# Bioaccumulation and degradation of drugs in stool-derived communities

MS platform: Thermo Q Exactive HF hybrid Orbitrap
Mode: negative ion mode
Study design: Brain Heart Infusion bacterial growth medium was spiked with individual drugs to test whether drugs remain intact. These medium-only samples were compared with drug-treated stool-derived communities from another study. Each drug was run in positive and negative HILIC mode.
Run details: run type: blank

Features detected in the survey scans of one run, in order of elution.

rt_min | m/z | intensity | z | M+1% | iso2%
0.84 | 61.9964 | 3.8e4 | - | - | -
0.85 | 75.0078 | 1.9e5 | - | - | -
0.85 | 91.0185 | 8.8e4 | - | - | -
0.85 | 219.0090 | 8.1e4 | - | - | -
0.85 | 190.9761 | 5.5e4 | - | - | -
0.85 | 188.0606 | 3.8e4 | - | - | -
0.85 | 192.9925 | 3.5e4 | - | - | -
0.86 | 244.9753 | 2.2e5 | - | - | -
0.86 | 73.0286 | 2.2e5 | - | - | -
0.86 | 159.0656 | 1.7e5 | - | - | -
0.86 | 61.0093 | 1.2e5 | - | - | -
0.86 | 151.0221 | 9.9e4 | - | - | -
0.86 | 112.9802 | 9.0e4 | - | - | -
0.86 | 231.0293 | 6.0e4 | - | - | -
0.86 | 131.0127 | 5.1e4 | - | - | -
0.86 | 137.9905 | 5.0e4 | - | - | -
0.86 | 244.9855 | 4.8e4 | - | - | -
0.86 | 109.0100 | 4.4e4 | - | - | -
0.86 | 263.8525 | 4.1e4 | - | - | -
0.86 | 225.0160 | 4.0e4 | - | - | -
0.86 | 216.8766 | 4.0e4 | - | - | -
0.86 | 96.9687 | 3.3e4 | - | - | -
0.86 | 120.9899 | 2.8e4 | - | - | -
0.86 | 179.0143 | 2.0e5 | - | - | -
0.86 | 88.0079 | 9.6e4 | - | - | -
0.86 | 153.0148 | 7.9e4 | - | - | -
0.86 | 150.0227 | 7.3e4 | - | - | -
0.86 | 252.9805 | 6.4e4 | - | - | -
0.86 | 307.8560 | 5.9e4 | - | - | -
0.86 | 206.9150 | 5.5e4 | - | - | -
0.86 | 161.0257 | 5.4e4 | - | - | -
0.86 | 221.0239 | 5.1e4 | - | - | -
0.86 | 98.9549 | 5.0e4 | - | - | -
0.86 | 235.0212 | 4.8e4 | - | - | -
0.86 | 262.9496 | 4.7e4 | - | - | -
0.86 | 177.0217 | 3.8e4 | - | - | -
0.86 | 269.0418 | 3.7e4 | - | - | -
0.86 | 143.8645 | 3.5e4 | - | - | -
0.86 | 334.8634 | 3.3e4 | - | - | -
0.87 | 178.0178 | 1.8e5 | - | - | -
0.87 | 134.0134 | 1.3e5 | - | - | -
0.87 | 151.0191 | 8.3e4 | - | - | -
0.87 | 312.9649 | 8.2e4 | - | - | -
0.87 | 203.0209 | 7.7e4 | - | - | -
0.87 | 221.0043 | 7.6e4 | - | - | -
0.87 | 183.1294 | 7.4e4 | - | - | -
0.87 | 164.9833 | 5.1e4 | - | - | -
0.87 | 158.0115 | 5.1e4 | - | - | -
0.87 | 118.0219 | 4.5e4 | - | - | -
0.87 | 150.0257 | 4.2e4 | - | - | -
0.87 | 437.0238 | 4.2e4 | - | - | -
0.87 | 401.0256 | 3.4e4 | - | - | -
0.87 | 124.9542 | 3.4e4 | - | - | -
0.87 | 218.0133 | 3.2e4 | - | - | -
0.87 | 151.0394 | 2.9e4 | - | - | -
0.88 | 133.0113 | 2.0e5 | - | - | -
0.88 | 107.0120 | 1.2e5 | - | - | -
0.88 | 202.9976 | 7.7e4 | - | - | -
0.88 | 166.9790 | 5.2e4 | - | - | -
0.88 | 231.0064 | 3.7e4 | - | - | -
0.88 | 130.0164 | 3.7e4 | - | - | -
0.88 | 98.9059 | 3.5e4 | - | - | -
0.88 | 197.0223 | 3.3e4 | - | - | -
0.88 | 238.9120 | 1.3e5 | - | - | -
0.88 | 132.0150 | 1.0e5 | - | - | -
0.88 | 272.9704 | 1.0e5 | - | - | -
0.88 | 195.0263 | 4.5e4 | - | - | -
0.88 | 199.9415 | 4.2e4 | - | - | -
0.88 | 379.0215 | 3.4e4 | - | - | -
0.89 | 106.0157 | 7.0e4 | - | - | -
0.89 | 184.9926 | 5.3e4 | - | - | -
0.89 | 243.0065 | 5.3e4 | - | - | -
0.89 | 133.0085 | 5.0e4 | - | - | -
0.89 | 97.0650 | 3.4e4 | - | - | -
0.89 | 215.0922 | 3.4e4 | - | - | -
0.89 | 248.0245 | 3.1e4 | - | - | -
0.90 | 138.9868 | 2.0e5 | - | - | -
0.90 | 213.0378 | 7.8e4 | - | - | -
0.90 | 385.0120 | 3.3e4 | - | - | -
0.90 | 103.0236 | 3.2e4 | - | - | -
0.90 | 357.0181 | 2.8e4 | - | - | -
0.91 | 159.9385 | 7.4e4 | - | - | -
0.91 | 234.9464 | 5.5e4 | - | - | -
0.91 | 241.0327 | 4.9e4 | - | - | -
0.91 | 200.9496 | 3.9e4 | - | - | -
0.91 | 237.9158 | 3.9e4 | - | - | -
0.91 | 417.0369 | 3.3e4 | - | - | -
0.91 | 192.9325 | 3.2e4 | - | - | -
0.91 | 61.9785 | 2.9e4 | - | - | -
0.91 | 327.1610 | 2.6e4 | - | - | -
0.91 | 145.0135 | 4.6e4 | - | - | -
0.91 | 196.0221 | 3.1e4 | - | - | -
0.92 | 160.9348 | 2.4e5 | - | - | -
0.92 | 96.0082 | 5.5e4 | - | - | -
0.92 | 161.9349 | 3.2e4 | - | - | -
0.92 | 185.8652 | 3.1e4 | - | - | -
0.92 | 465.0183 | 2.4e4 | - | - | -
0.92 | 228.8833 | 3.5e4 | - | - | -
0.93 | 389.0060 | 2.9e4 | - | - | -
0.93 | 233.9705 | 6.3e4 | - | - | -
0.93 | 174.9637 | 4.6e4 | - | - | -
0.93 | 190.9320 | 3.9e4 | - | - | -
0.93 | 451.0394 | 3.2e4 | - | - | -
0.93 | 139.9862 | 3.1e4 | - | - | -
0.93 | 347.0160 | 2.9e4 | - | - | -
0.93 | 345.0375 | 2.9e4 | - | - | -
0.93 | 125.0348 | 2.7e4 | - | - | -
0.94 | 276.0178 | 1.1e5 | - | - | -
0.94 | 94.0290 | 2.9e4 | - | - | -
0.94 | 148.0208 | 2.9e4 | - | - | -
0.94 | 175.0607 | 2.4e4 | - | - | -
0.94 | 147.0656 | 5.1e4 | - | - | -
0.94 | 375.0276 | 3.7e4 | - | - | -
0.94 | 401.0249 | 3.5e4 | - | - | -
0.94 | 297.0368 | 3.4e4 | - | - | -
0.94 | 319.0209 | 3.3e4 | - | - | -
0.94 | 267.0261 | 3.3e4 | - | - | -
0.94 | 201.1241 | 2.4e4 | - | - | -
0.95 | 137.0237 | 1.3e5 | - | - | -
0.95 | 190.9932 | 5.0e4 | - | - | -
0.95 | 100.9526 | 4.0e4 | - | - | -
0.95 | 295.0206 | 3.5e4 | - | - | -
0.95 | 315.0088 | 3.4e4 | - | - | -
0.95 | 260.9164 | 2.9e4 | - | - | -
0.95 | 427.0405 | 2.5e4 | - | - | -
0.95 | 239.9030 | 1.1e5 | - | - | -
0.95 | 349.8672 | 7.4e4 | - | - | -
0.95 | 388.8413 | 4.2e4 | - | - | -
0.95 | 183.0379 | 3.7e4 | - | - | -
0.95 | 146.9054 | 3.6e4 | - | - | -
0.95 | 115.0199 | 3.0e4 | - | - | -
0.95 | 130.0602 | 2.9e4 | - | - | -
0.96 | 285.9087 | 1.1e5 | - | - | -
0.96 | 121.0098 | 3.6e4 | - | - | -
0.96 | 85.0286 | 3.5e4 | - | - | -
0.96 | 233.0242 | 3.2e4 | - | - | -
0.96 | 296.9985 | 3.1e4 | - | - | -
0.96 | 241.0407 | 3.0e4 | - | - | -
0.96 | 294.8305 | 3.3e4 | - | - | -
0.97 | 152.0346 | 4.3e4 | - | - | -
0.97 | 345.0176 | 3.7e4 | - | - | -
0.97 | 293.0240 | 3.4e4 | - | - | -
0.97 | 334.9971 | 3.2e4 | - | - | -
0.97 | 231.0062 | 3.1e4 | - | - | -
0.97 | 146.9706 | 3.1e4 | - | - | -
0.97 | 164.9963 | 3.1e4 | - | - | -
0.97 | 221.0816 | 3.0e4 | - | - | -
0.97 | 164.0158 | 2.8e4 | - | - | -
0.97 | 227.0558 | 4.0e4 | - | - | -
0.97 | 183.0070 | 3.9e4 | - | - | -
0.98 | 192.9924 | 3.4e4 | - | - | -
0.98 | 180.0271 | 3.4e4 | - | - | -
0.98 | 112.9633 | 1.8e5 | - | - | -
0.98 | 363.8761 | 3.7e4 | - | - | -
0.98 | 383.0342 | 3.7e4 | - | - | -
0.98 | 200.0925 | 3.6e4 | - | - | -
0.98 | 379.0221 | 3.4e4 | - | - | -
0.99 | 265.8505 | 4.7e4 | - | - | -
0.99 | 247.0822 | 3.5e4 | - | - | -
0.99 | 417.0187 | 3.5e4 | - | - | -
0.99 | 449.0433 | 3.3e4 | - | - | -
0.99 | 273.0980 | 3.3e4 | - | - | -
0.99 | 118.0402 | 3.2e4 | - | - | -
0.99 | 447.1344 | 3.1e4 | - | - | -
0.99 | 141.0299 | 3.0e4 | - | - | -
0.99 | 124.9542 | 2.9e4 | - | - | -
0.99 | 216.9439 | 2.0e5 | - | - | -
0.99 | 261.0178 | 3.3e4 | - | - | -
0.99 | 431.0157 | 3.2e4 | - | - | -
0.99 | 349.0491 | 3.0e4 | - | - | -
0.99 | 469.0303 | 2.9e4 | - | - | -
0.99 | 299.0322 | 2.4e4 | - | - | -
1.00 | 185.0064 | 7.0e4 | - | - | -
1.00 | 257.9473 | 3.6e4 | - | - | -
1.00 | 305.0051 | 3.4e4 | - | - | -
1.00 | 245.0665 | 3.2e4 | - | - | -
1.00 | 250.9949 | 3.2e4 | - | - | -
1.00 | 347.0162 | 2.8e4 | - | - | -
1.00 | 172.9536 | 2.8e4 | - | - | -
1.00 | 99.0443 | 1.5e5 | - | - | -
1.00 | 289.0289 | 4.0e4 | - | - | -
1.00 | 284.9315 | 3.9e4 | - | - | -
1.00 | 217.0127 | 3.7e4 | - | - | -
1.00 | 100.9523 | 3.3e4 | - | - | -
1.00 | 238.9948 | 3.2e4 | - | - | -
1.00 | 389.0056 | 3.0e4 | - | - | -
1.01 | 99.0079 | 1.1e5 | - | - | -
1.01 | 206.9150 | 1.0e5 | - | - | -
1.01 | 163.9282 | 5.2e4 | - | - | -
1.01 | 188.9487 | 4.5e4 | - | - | -
1.01 | 252.9941 | 4.4e4 | - | - | -
1.01 | 245.1030 | 3.2e4 | - | - | -
1.01 | 411.0462 | 3.1e4 | - | - | -
1.01 | 112.9912 | 3.0e4 | - | - | -
1.01 | 375.0276 | 2.9e4 | - | - | -
1.01 | 151.0394 | 2.8e4 | - | - | -
1.01 | 122.0334 | 2.8e4 | - | - | -
1.01 | 215.0922 | 2.7e4 | - | - | -
1.01 | 147.0056 | 2.6e4 | - | - | -
1.02 | 169.0501 | 7.6e4 | - | - | -
1.02 | 357.0176 | 4.0e4 | - | - | -
1.02 | 288.9653 | 3.8e4 | - | - | -
1.02 | 325.0305 | 3.6e4 | - | - | -
1.02 | 367.0207 | 3.5e4 | - | - | -
1.02 | 221.0816 | 3.3e4 | - | - | -
1.02 | 225.0155 | 2.9e4 | - | - | -
1.02 | 295.0411 | 2.8e4 | - | - | -
1.02 | 331.0024 | 2.7e4 | - | - | -
1.02 | 361.0120 | 4.4e4 | - | - | -
1.02 | 339.0266 | 3.2e4 | - | - | -
1.02 | 150.0011 | 3.1e4 | - | - | -
1.02 | 186.1131 | 2.9e4 | - | - | -
1.02 | 383.0516 | 2.6e4 | - | - | -
1.02 | 211.0223 | 4.2e4 | - | - | -
1.02 | 299.0320 | 2.7e4 | - | - | -
1.02 | 199.0971 | 2.6e4 | - | - | -
1.03 | 112.9894 | 6.6e4 | - | - | -
1.03 | 109.0287 | 3.8e4 | - | - | -
1.03 | 196.0222 | 3.7e4 | - | - | -
1.03 | 203.0134 | 3.1e4 | - | - | -
1.03 | 131.0455 | 2.4e4 | - | - | -
1.03 | 241.9102 | 2.3e4 | - | - | -
1.03 | 110.0239 | 3.9e4 | - | - | -
1.03 | 206.9883 | 3.8e4 | - | - | -
1.03 | 117.9182 | 3.3e4 | - | - | -
1.03 | 361.0310 | 3.1e4 | - | - | -
1.03 | 108.0446 | 3.0e4 | - | - | -
1.03 | 162.0165 | 2.5e4 | - | - | -
1.04 | 581.5266 | 4.2e4 | - | - | -
1.04 | 408.8232 | 3.8e4 | - | - | -
1.04 | 353.0051 | 3.2e4 | - | - | -
1.04 | 275.9059 | 3.2e4 | - | - | -
1.04 | 148.0209 | 3.1e4 | - | - | -
1.04 | 82.9532 | 2.9e4 | - | - | -
1.04 | 180.0272 | 2.8e4 | - | - | -
1.05 | 128.8773 | 4.0e4 | - | - | -
1.05 | 218.9883 | 4.0e4 | - | - | -
1.05 | 294.8306 | 2.8e4 | - | - | -
1.05 | 183.0866 | 2.2e4 | - | - | -
1.05 | 157.0110 | 4.2e4 | - | - | -
1.05 | 337.0120 | 3.3e4 | - | - | -
1.05 | 330.8071 | 2.8e4 | - | - | -
1.05 | 97.0650 | 2.8e4 | - | - | -
1.05 | 159.0850 | 2.4e4 | - | - | -
1.06 | 327.8591 | 3.7e4 | - | - | -
1.06 | 260.9164 | 3.3e4 | - | - | -
1.06 | 164.9963 | 2.8e4 | - | - | -
1.06 | 363.8760 | 2.6e4 | - | - | -
1.06 | 169.0865 | 2.6e4 | - | - | -
1.06 | 338.8592 | 2.6e4 | - | - | -
1.06 | 178.9036 | 2.6e4 | - | - | -
1.06 | 189.0764 | 2.5e4 | - | - | -
1.06 | 139.0005 | 3.4e4 | - | - | -
1.06 | 118.9256 | 2.5e4 | - | - | -
1.07 | 447.0278 | 3.8e4 | - | - | -
1.07 | 435.0276 | 3.5e4 | - | - | -
1.07 | 250.9949 | 3.4e4 | - | - | -
1.07 | 255.0070 | 3.3e4 | - | - | -
1.07 | 359.0334 | 3.1e4 | - | - | -
1.07 | 419.0159 | 3.0e4 | - | - | -
1.07 | 234.1580 | 2.7e4 | - | - | -
1.07 | 212.9157 | 2.5e4 | - | - | -
1.07 | 415.0404 | 2.3e4 | - | - | -
1.07 | 477.0375 | 2.1e4 | - | - | -
1.08 | 114.0188 | 1.0e5 | - | - | -
1.08 | 307.0198 | 4.8e4 | - | - | -
1.08 | 283.0015 | 3.8e4 | - | - | -
1.08 | 92.9191 | 3.7e4 | - | - | -
1.08 | 201.1241 | 3.2e4 | - | - | -
1.08 | 225.0879 | 2.5e4 | - | - | -
1.08 | 391.0227 | 2.3e4 | - | - | -
1.08 | 368.9994 | 2.8e4 | - | - | -
1.09 | 377.0438 | 3.1e4 | - | - | -
1.09 | 137.0237 | 1.1e5 | - | - | -
1.09 | 312.1721 | 4.1e4 | - | - | -
1.09 | 238.9949 | 3.6e4 | - | - | -
1.09 | 159.0293 | 3.4e4 | - | - | -
1.09 | 357.0183 | 3.1e4 | - | - | -
1.09 | 461.0432 | 2.9e4 | - | - | -
1.09 | 299.0324 | 2.7e4 | - | - | -
1.09 | 277.0299 | 2.4e4 | - | - | -
1.10 | 213.0149 | 6.6e4 | - | - | -
1.10 | 148.0209 | 3.4e4 | - | - | -
1.10 | 298.9961 | 3.1e4 | - | - | -
1.10 | 383.0512 | 2.8e4 | - | - | -
1.10 | 192.0226 | 2.7e4 | - | - | -
1.10 | 224.9085 | 2.4e4 | - | - | -
1.10 | 387.0100 | 4.1e4 | - | - | -
1.10 | 261.0178 | 3.9e4 | - | - | -
1.10 | 377.0239 | 3.4e4 | - | - | -
1.10 | 327.0269 | 3.4e4 | - | - | -
1.10 | 365.0067 | 3.2e4 | - | - | -
1.10 | 383.0341 | 3.2e4 | - | - | -
1.10 | 164.0159 | 3.1e4 | - | - | -
1.10 | 172.9574 | 2.9e4 | - | - | -
1.10 | 375.0275 | 2.5e4 | - | - | -
1.10 | 221.8424 | 2.5e4 | - | - | -
1.11 | 399.0272 | 4.0e4 | - | - | -
1.11 | 174.9258 | 4.0e4 | - | - | -
1.11 | 337.0122 | 3.3e4 | - | - | -
1.11 | 275.8796 | 3.2e4 | - | - | -
1.11 | 153.0160 | 3.0e4 | - | - | -
1.11 | 168.9913 | 2.8e4 | - | - | -
1.11 | 363.0089 | 2.7e4 | - | - | -
1.11 | 122.9748 | 2.4e4 | - | - | -
1.11 | 121.0099 | 3.4e4 | - | - | -
1.11 | 315.0086 | 3.4e4 | - | - | -
1.11 | 229.0717 | 3.1e4 | - | - | -
1.11 | 248.9987 | 3.0e4 | - | - | -
1.11 | 324.9929 | 2.9e4 | - | - | -
1.11 | 82.0402 | 2.6e4 | - | - | -
1.12 | 97.0650 | 2.7e4 | - | - | -
1.12 | 94.0289 | 2.7e4 | - | - | -
1.12 | 230.8815 | 4.5e4 | - | - | -
1.12 | 325.0113 | 3.8e4 | - | - | -
1.12 | 158.8461 | 3.3e4 | - | - | -
1.12 | 411.0463 | 2.9e4 | - | - | -
1.12 | 242.9072 | 2.8e4 | - | - | -
1.12 | 143.8644 | 2.8e4 | - | - | -
1.12 | 245.0039 | 2.8e4 | - | - | -
1.12 | 421.0307 | 2.7e4 | - | - | -
1.12 | 333.0009 | 2.5e4 | - | - | -
1.12 | 88.0079 | 2.1e4 | - | - | -
1.13 | 127.0029 | 8.9e4 | - | - | -
1.13 | 429.0368 | 4.3e4 | - | - | -
1.13 | 98.9060 | 2.9e4 | - | - | -
1.13 | 433.0122 | 2.7e4 | - | - | -
1.13 | 202.9931 | 2.5e4 | - | - | -
1.13 | 171.0295 | 1.3e5 | - | - | -
1.13 | 192.9924 | 3.2e4 | - | - | -
1.13 | 265.9889 | 2.8e4 | - | - | -
1.14 | 262.0021 | 6.7e4 | - | - | -
1.14 | 393.0188 | 4.0e4 | - | - | -
1.14 | 152.0347 | 3.1e4 | - | - | -
1.14 | 135.0443 | 2.4e4 | - | - | -
1.14 | 82.9532 | 2.1e4 | - | - | -
1.15 | 207.0507 | 3.6e4 | - | - | -
1.15 | 180.0271 | 3.3e4 | - | - | -
1.15 | 164.0348 | 2.9e4 | - | - | -
1.15 | 275.9061 | 3.1e4 | - | - | -
1.15 | 433.0484 | 2.9e4 | - | - | -
1.15 | 377.0244 | 2.8e4 | - | - | -
1.15 | 289.8854 | 2.7e4 | - | - | -
1.16 | 124.9542 | 3.8e4 | - | - | -
1.16 | 182.0065 | 3.4e4 | - | - | -
1.16 | 162.0165 | 3.1e4 | - | - | -
1.16 | 203.0133 | 3.0e4 | - | - | -
1.16 | 141.0298 | 2.8e4 | - | - | -
1.16 | 473.2827 | 2.8e4 | - | - | -
1.16 | 161.0024 | 2.7e4 | - | - | -
1.16 | 215.0922 | 3.2e4 | - | - | -
1.16 | 249.0191 | 3.0e4 | - | - | -
1.16 | 379.0221 | 2.9e4 | - | - | -
1.16 | 357.0178 | 2.5e4 | - | - | -
1.16 | 122.0332 | 2.5e4 | - | - | -
1.17 | 219.8452 | 4.3e4 | - | - | -
1.17 | 109.0286 | 3.6e4 | - | - | -
1.17 | 252.9940 | 3.6e4 | - | - | -
1.17 | 250.9951 | 3.6e4 | - | - | -
1.17 | 147.0096 | 3.5e4 | - | - | -
1.17 | 296.9987 | 3.4e4 | - | - | -
1.17 | 294.8306 | 3.3e4 | - | - | -
1.17 | 112.0032 | 3.1e4 | - | - | -
1.17 | 139.0007 | 3.1e4 | - | - | -
1.17 | 260.9163 | 2.9e4 | - | - | -
1.17 | 61.9963 | 2.8e4 | - | - | -
1.17 | 193.0087 | 6.8e4 | - | - | -
1.17 | 221.9026 | 6.6e4 | - | - | -
1.17 | 297.0175 | 4.8e4 | - | - | -
1.17 | 163.8968 | 4.5e4 | - | - | -
1.17 | 431.0160 | 3.7e4 | - | - | -
1.17 | 451.0393 | 3.7e4 | - | - | -
1.17 | 158.8460 | 3.6e4 | - | - | -
1.17 | 345.0177 | 3.5e4 | - | - | -
1.17 | 150.0012 | 3.4e4 | - | - | -
1.17 | 227.8683 | 3.2e4 | - | - | -
1.17 | 255.0076 | 3.1e4 | - | - | -
1.17 | 375.0279 | 3.1e4 | - | - | -
1.17 | 417.0182 | 3.0e4 | - | - | -
1.17 | 365.0071 | 2.9e4 | - | - | -
1.17 | 395.0151 | 2.9e4 | - | - | -
1.17 | 201.0177 | 2.8e4 | - | - | -
1.17 | 349.0494 | 2.6e4 | - | - | -
1.17 | 200.9496 | 2.5e4 | - | - | -
1.18 | 283.0016 | 3.8e4 | - | - | -
1.18 | 334.9971 | 3.8e4 | - | - | -
1.18 | 248.9991 | 3.4e4 | - | - | -
1.18 | 206.9883 | 3.1e4 | - | - | -
1.18 | 401.0059 | 2.5e4 | - | - | -
1.18 | 243.0062 | 3.5e4 | - | - | -
1.18 | 247.0823 | 3.3e4 | - | - | -
1.18 | 148.0209 | 3.0e4 | - | - | -
1.18 | 82.0401 | 2.8e4 | - | - | -
1.18 | 385.0122 | 2.7e4 | - | - | -
1.19 | 243.9316 | 5.3e4 | - | - | -
1.19 | 295.0206 | 3.0e4 | - | - | -
1.19 | 194.8963 | 2.9e4 | - | - | -
1.20 | 185.9257 | 8.9e4 | - | - | -
1.20 | 173.0814 | 5.1e4 | - | - | -
1.20 | 270.9161 | 3.6e4 | - | - | -
